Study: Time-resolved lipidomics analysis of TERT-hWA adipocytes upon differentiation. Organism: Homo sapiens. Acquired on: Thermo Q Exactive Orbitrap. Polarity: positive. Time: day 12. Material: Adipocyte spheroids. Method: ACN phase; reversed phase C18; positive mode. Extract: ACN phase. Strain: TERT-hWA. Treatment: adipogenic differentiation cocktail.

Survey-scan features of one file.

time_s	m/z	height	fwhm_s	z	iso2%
17	601.4724	1.3e4	27	-	-
17	588.7593	1.2e4	19	-	-
19	302.8914	1.2e4	27	-	-
22	254.1602	1.3e4	24	-	-
22	708.7473	1.2e4	24	-	-
25	632.8020	1.3e4	24	-	-
25	315.2726	1.1e4	24	-	-
25	770.7856	1.1e4	27	-	-
27	454.3286	1.4e4	16	-	-
27	388.2697	1.3e4	24	-	-
27	672.5259	1.1e4	24	-	-
30	313.2738	1.1e4	13	-	-
33	457.8594	1.0e4	16	-	-
33	387.1553	1.0e4	16	-	-
35	257.1000	1.4e4	32	-	-
35	334.1865	1.2e4	32	-	-
46	481.4006	1.5e5	8	-	-
49	275.1262	1.6e5	16	-	-
49	453.3437	1.6e5	13	-	-
49	258.1105	9.5e4	13	-	-
49	344.2080	6.8e4	30	-	-
51	342.2125	1.5e5	8	-	-
51	289.1415	1.4e5	8	-	-
51	328.2332	1.4e5	8	-	-
51	291.1568	1.3e5	11	-	-
51	293.1362	1.1e5	8	-	-
51	271.1154	9.9e4	16	-	-
51	365.3010	9.3e4	19	-	-
51	313.1623	9.2e4	19	-	-
51	311.1468	8.0e4	21	-	-
51	311.2559	7.9e4	30	-	-
51	325.1623	7.2e4	19	-	-
51	313.2351	7.2e4	30	-	-
51	355.2816	7.0e4	13	-	-
54	286.9583	1.3e5	16	-	-
54	284.9614	1.3e5	16	-	-
54	297.1675	1.1e5	14	-	-
54	293.1959	1.0e5	8	-	-
54	296.2434	1.0e5	14	-	-
54	337.1987	9.9e4	11	-	-
54	294.1548	9.1e4	16	-	-
54	309.2043	8.5e4	41	-	-
54	292.2120	7.4e4	19	-	-
54	323.1826	6.2e4	11	-	-
54	286.2014	5.5e4	36	-	-
57	281.1728	1.4e5	19	-	-
57	257.1727	1.0e5	14	-	-
57	351.2145	9.2e4	14	-	-
57	263.1621	7.7e4	19	-	-
60	251.1624	1.4e5	14	-	-
60	298.2375	1.1e5	14	-	-
60	270.2065	8.7e4	11	-	-
60	275.1620	8.4e4	11	-	-
60	265.1787	6.6e4	22	-	-
60	319.1879	6.2e4	16	-	-
60	345.2036	5.5e4	11	-	-
60	305.1722	5.2e4	25	-	-
62	277.1418	1.2e5	19	-	-
62	258.2067	1.1e5	19	-	-
62	272.2223	9.7e4	33	-	-
62	286.2379	8.7e4	38	-	-
62	255.1957	7.7e4	25	-	-
62	321.2044	7.4e4	16	-	-
62	281.2109	6.7e4	19	-	-
62	256.1909	5.7e4	19	-	-
62	289.1777	5.6e4	14	-	-
62	284.2222	5.2e4	19	-	-
62	377.2092	5.0e4	16	-	-
62	302.2328	5.0e4	30	-	-
62	311.2208	4.8e4	33	-	-
62	328.2120	4.3e4	14	-	-
62	400.3061	3.6e4	25	-	-
62	344.2434	3.3e4	46	-	-
62	436.6883	2.7e4	11	-	-
65	311.1849	1.4e5	14	-	-
65	301.1645	1.3e5	14	-	-
65	322.2587	8.0e4	22	-	-
65	316.2485	6.2e4	43	-	-
65	283.1902	5.7e4	33	-	-
65	297.2051	4.6e4	27	-	-
65	330.2275	4.4e4	27	-	-
65	326.2324	3.7e4	33	-	-
65	346.2591	3.5e4	43	-	-
65	327.1926	3.2e4	22	-	-
68	266.2328	1.3e5	8	-	-
68	294.2641	1.1e5	11	-	-
68	386.2539	5.2e4	16	-	-
68	516.6681	4.6e4	11	-	-
68	326.2689	3.1e4	38	-	-
68	352.2482	2.8e4	35	-	-
68	446.6714	2.8e4	14	-	-
71	456.7116	6.9e4	24	-	-
71	396.7553	5.4e4	25	-	-
71	454.7144	5.2e4	19	-	-
71	514.6706	5.1e4	14	-	-
71	354.2639	4.8e4	33	-	-
71	303.1949	4.1e4	30	-	-
71	400.7497	3.3e4	22	-	-
73	279.1954	1.4e5	19	-	-
73	303.2319	1.4e5	16	-	-
73	338.2691	1.4e5	16	-	-
73	280.8380	1.3e5	38	-	-
73	356.2796	1.2e5	19	-	-
73	338.7965	1.1e5	30	-	-
73	340.7935	9.5e4	30	-	-
73	314.2325	9.5e4	19	-	-
73	282.8350	8.8e4	38	-	-
73	334.2953	8.2e4	16	-	-
73	342.2639	7.5e4	25	-	-
73	342.2275	7.2e4	14	-	-
73	340.2487	6.6e4	30	-	-
73	398.7524	6.3e4	33	-	-
73	269.1744	5.7e4	33	-	-
73	458.7088	4.5e4	19	-	-
73	295.2268	4.4e4	83	-	-
73	372.2382	3.5e4	16	-	-
73	376.2696	3.3e4	22	-	-
73	342.7901	3.3e4	19	-	-
73	366.3007	3.2e4	49	-	-
73	302.2692	3.0e4	43	-	-
73	275.2004	2.6e4	41	-	-
73	263.2009	2.6e4	16	-	-
73	266.1391	2.3e4	35	-	-
76	475.2929	1.2e5	14	-	-
76	294.2407	8.7e4	14	-	-
76	352.2849	8.1e4	22	-	-
76	270.2430	7.1e4	16	-	-
76	254.2482	7.0e4	19	-	-
76	329.2085	6.0e4	27	-	-
76	257.2113	5.4e4	19	-	-
76	283.2266	5.4e4	43	-	-
76	408.7813	4.3e4	41	-	-
76	332.2434	3.7e4	38	-	-
76	292.2260	3.7e4	27	-	-
76	367.2462	2.8e4	38	-	-
76	388.2694	2.6e4	16	-	-
76	420.2596	2.5e4	59	-	-
76	336.8343	2.1e4	19	-	-
79	251.1282	8.8e4	8	-	-
79	285.1851	7.5e4	14	-	-
79	328.2483	7.0e4	30	-	-
79	257.0998	6.7e4	8	-	-
79	330.2640	6.2e4	46	-	-
79	305.2105	4.4e4	30	-	-
79	271.1696	4.3e4	19	-	-
79	317.3166	3.8e4	24	-	-
79	536.1661	3.1e4	30	-	-
79	370.2955	2.9e4	49	-	-
79	466.7409	2.4e4	24	-	-
82	253.1802	1.6e5	14	-	-
82	325.1999	8.9e4	19	-	-
82	565.3543	8.3e4	8	-	-
82	587.3671	8.3e4	11	-	-
82	323.2210	7.7e4	14	-	-
82	370.2591	7.2e4	16	-	-
82	350.2692	5.7e4	32	-	-
82	328.2849	5.1e4	65	-	-
82	358.2955	4.3e4	62	-	-
82	422.7698	3.5e4	30	-	-
82	346.2956	3.3e4	30	-	-
82	277.2163	2.8e4	70	-	-
84	521.3278	9.6e4	8	-	-
84	543.3414	9.2e4	11	-	-
84	356.2433	7.8e4	33	-	-
84	376.3063	7.7e4	11	-	-
84	337.2355	7.5e4	19	-	-
84	343.1321	7.0e4	11	-	-
84	368.2800	6.7e4	14	-	-
84	406.7843	4.6e4	33	-	-
84	404.8393	2.4e4	32	-	-
87	293.2099	7.2e4	41	-	-
87	348.8255	6.9e4	279	-	-
87	287.2006	6.4e4	35	-	-
87	316.2849	6.2e4	35	-	-
87	280.2485	5.3e4	11	-	-
87	332.2589	4.1e4	16	-	-
87	336.8518	3.0e4	43	-	-
87	398.2908	2.7e4	11	-	-
87	474.7725	2.3e4	38	-	-
87	326.2539	1.9e4	27	-	-
90	277.1799	1.2e5	14	-	-
90	278.8936	6.4e4	158	-	-
90	364.2846	4.5e4	19	-	-
90	466.2933	4.5e4	11	-	-
90	350.8223	4.4e4	330	-	-
90	266.2119	3.6e4	14	-	-
90	476.7696	2.2e4	27	-	-
90	390.3218	2.0e4	16	-	-
90	309.2420	2.0e4	19	-	-
92	360.1809	1.5e5	8	-	-
92	384.2751	1.2e5	19	-	-
92	365.1363	1.2e5	11	-	-
92	339.2169	1.1e5	11	-	-
92	291.1942	4.3e4	51	-	-
92	271.1154	3.7e4	11	-	-
92	352.8246	2.5e4	51	-	-
92	284.8381	2.1e4	40	-	-
95	307.1884	1.3e5	13	-	-
95	468.2599	2.2e4	16	-	-
95	255.1784	2.1e4	11	-	-
95	376.2336	1.8e4	16	-	-
98	294.2425	8.7e4	11	-	-
98	265.2165	7.6e4	16	-	-
98	378.3217	5.5e4	19	-	-
98	310.2743	4.3e4	13	-	-
100	251.2008	8.4e4	13	-	-
100	415.1063	8.4e4	16	-	-
100	425.1352	8.2e4	13	-	-
100	477.0970	7.0e4	16	-	-
100	499.0792	5.8e4	13	-	-
100	493.1228	5.2e4	13	-	-
100	380.2234	4.7e4	11	-	-
100	483.0939	4.4e4	11	-	-
100	403.2994	4.2e4	11	-	-
100	398.1740	3.6e4	11	-	-
100	417.1030	2.5e4	11	-	-
103	664.4640	1.5e5	8	-	-
103	372.2748	9.0e4	11	-	-
103	288.2536	7.9e4	40	-	-
103	412.3063	5.2e4	11	-	-
103	310.2368	4.5e4	11	-	-
103	289.1786	3.7e4	11	-	-
103	267.2320	2.7e4	107	-	-
103	290.2329	2.7e4	11	-	-
103	284.8498	2.2e4	27	-	-
106	269.2479	1.0e5	16	-	-
106	529.3832	8.9e4	11	-	-
106	314.3056	8.5e4	13	-	-
106	286.2744	4.9e4	43	-	-
106	368.3163	4.2e4	27	-	-
106	298.2744	3.3e4	59	-	-
106	370.3320	2.9e4	56	-	-
106	326.2328	2.7e4	13	-	-
108	416.2681	1.3e5	8	-	-
108	489.3590	1.2e5	13	-	-
108	507.3699	1.2e5	11	2	-
108	319.2847	3.2e4	16	-	-
108	345.2401	2.9e4	43	-	-
108	299.2585	2.2e4	54	-	-
108	294.1702	2.0e4	51	-	-
111	460.2943	1.4e5	11	-	-
111	368.2926	1.1e5	8	-	-
111	488.3261	1.0e5	11	-	-
111	262.8882	9.6e4	225	-	-
111	592.3732	9.3e4	8	-	-
111	340.2615	7.7e4	11	-	-
111	324.2534	7.4e4	11	-	-
111	294.8660	6.4e4	209	-	-
111	289.2163	5.8e4	48	-	-
111	346.8805	4.2e4	220	-	-
111	366.8071	2.4e4	96	-	-
111	283.8902	2.4e4	62	-	-
111	273.8614	2.3e4	64	-	-
111	550.8445	2.2e4	37	-	-
111	488.7987	2.1e4	46	-	-
111	558.8581	2.0e4	19	-	-
111	313.2147	2.0e4	19	-	-
111	267.9179	1.8e4	27	-	-
114	288.9222	1.2e5	273	-	-
114	284.8701	1.2e5	298	-	-
114	342.1682	1.1e5	11	-	-
114	864.6264	1.1e5	8	-	-
114	265.1439	6.6e4	11	-	-
114	528.4118	6.6e4	11	-	-
114	310.2015	6.5e4	11	-	-
114	362.8534	6.4e4	201	-	-
114	352.2485	6.3e4	11	-	-
114	364.8106	5.7e4	217	-	-
114	430.8411	5.6e4	257	-	-
114	366.2642	5.0e4	13	-	-
114	368.8099	3.0e4	102	-	-
114	420.8118	2.6e4	61	-	-
114	273.2212	2.2e4	35	-	-
114	296.2074	1.6e4	21	-	-
116	318.2431	1.2e5	13	-	-
116	484.3853	8.2e4	11	-	-
116	318.3008	8.1e4	11	-	-
116	281.1733	7.3e4	11	-	-
116	702.5006	5.2e4	16	-	-
116	276.2173	3.6e4	19	-	-
116	374.3270	2.8e4	67	-	-
116	271.2270	2.8e4	75	-	-
116	392.2652	2.7e4	16	-	-
116	322.2729	2.7e4	19	-	-
116	280.8905	2.2e4	48	-	-
116	420.8252	2.2e4	56	-	-
119	444.3327	1.5e5	8	-	-
119	320.2587	1.1e5	11	-	-
119	440.3591	8.4e4	16	-	-
119	367.2099	8.0e4	8	-	-
119	658.4751	7.6e4	11	-	-
119	414.8684	4.2e4	196	-	-
119	404.8202	3.7e4	201	-	-
119	291.2316	2.0e4	43	-	-
119	292.1503	1.8e4	21	-	-
119	266.1965	1.8e4	27	-	-
122	614.4483	1.1e5	11	-	-
122	400.3065	9.9e4	11	-	-
122	396.3325	8.2e4	13	-	-
122	386.2908	4.9e4	16	-	-
122	482.8561	3.6e4	201	-	-
122	356.3163	2.4e4	59	-	-
122	330.2281	1.8e4	16	-	-
124	570.4224	1.4e5	11	-	-
124	398.2906	1.3e5	13	-	-
124	372.3111	4.2e4	27	-	-
124	386.3269	2.1e4	19	-	-
127	352.3062	1.2e5	19	-	-
127	468.3092	1.1e5	13	-	-
127	766.5321	7.1e4	11	-	-
127	439.1508	7.1e4	13	-	-
127	429.1221	4.5e4	13	-	-
127	384.3111	3.8e4	19	-	-
127	513.0951	3.7e4	13	-	-
127	335.2791	3.5e4	32	-	-
127	394.2391	3.3e4	13	-	-
127	340.2848	3.2e4	70	-	-
127	394.2592	2.6e4	75	-	-
127	432.8379	2.1e4	40	-	-
130	722.5058	1.4e5	13	-	-
130	305.2689	1.2e5	16	-	-
130	491.1127	5.5e4	19	-	-
130	507.1385	4.2e4	13	-	-
130	558.4033	3.9e4	35	2	-
130	417.3151	2.7e4	11	-	-
132	390.2854	1.4e5	16	-	-
132	401.2327	1.3e5	8	-	-
132	418.2591	1.1e5	8	-	-
132	367.2095	7.8e4	11	-	-
132	362.2539	7.4e4	16	-	-
132	536.3905	4.4e4	29	-	-
132	436.7976	2.7e4	112	-	-
132	323.1904	2.2e4	75	-	-
135	411.0942	1.2e5	8	-	-
135	374.2692	1.2e5	8	-	-
135	329.2112	1.2e5	8	-	-
135	391.1080	5.5e4	11	-	-
135	253.2162	5.3e4	21	-	-
135	466.3746	5.1e4	13	-	-
135	492.3645	4.9e4	35	2	-
135	514.8783	3.7e4	37	-	-
135	580.4169	3.1e4	27	2	-
135	374.2903	3.0e4	64	-	-
135	293.1734	2.8e4	105	-	-
135	323.2211	2.7e4	35	-	-
135	602.4295	2.3e4	32	-	-
138	422.3481	1.2e5	11	-	-
138	269.2092	1.2e5	16	-	-
138	258.2794	1.1e5	16	-	-
138	261.2427	9.3e4	19	-	-
138	348.2383	7.3e4	11	-	-
138	376.2698	6.6e4	8	-	-
138	516.3069	6.3e4	13	-	-
138	278.2693	5.5e4	19	-	-
138	313.2156	4.6e4	16	-	-
138	360.2381	2.1e4	70	-	-
140	306.8520	1.2e5	335	-	-
140	376.2849	1.1e5	11	-	-
140	507.3695	1.1e5	11	-	-
140	529.3829	7.6e4	11	-	-
140	542.4270	4.5e4	19	-	-
140	448.3384	4.0e4	37	-	-
140	294.8785	3.4e4	139	-	-
140	364.3059	2.6e4	73	-	-
143	378.3217	1.3e5	11	-	-
143	485.3567	1.1e5	13	-	-
143	350.2904	7.1e4	13	-	-
143	514.3771	5.3e4	32	-	-
143	420.2600	4.1e4	27	-	-
143	310.8511	3.6e4	172	-	-
143	536.8930	3.2e4	24	-	-
143	318.1664	2.5e4	131	-	-
143	283.1756	2.2e4	40	-	-
143	514.8145	2.2e4	88	-	-
143	290.2329	1.7e4	24	-	-
146	764.5163	9.1e4	11	-	-
146	356.9098	7.5e4	235	-	-
146	544.3417	5.7e4	11	-	-
146	498.4008	4.4e4	11	-	-
146	334.2952	3.8e4	43	-	-
146	394.2962	3.2e4	13	-	-
146	372.3476	2.5e4	32	-	-
146	366.2640	2.4e4	24	-	-
146	296.8629	2.4e4	107	-	-
146	300.8224	2.1e4	38	-	-
149	463.3433	1.4e5	11	-	-
149	720.4901	8.9e4	11	-	-
149	480.3538	7.9e4	156	-	-
149	429.3192	6.8e4	11	-	-
149	584.4379	6.5e4	11	-	-
149	470.3509	4.8e4	40	2	-
149	454.3746	4.7e4	19	-	-
149	834.6158	2.2e4	27	-	-
151	441.3306	1.6e5	11	-	-
151	409.3722	1.0e5	13	-	-
151	412.3069	3.8e4	38	-	-
151	336.2906	3.7e4	62	-	-
151	314.2326	1.9e4	32	-	-
154	353.2668	1.5e5	13	-	-
154	419.3169	1.3e5	11	-	-
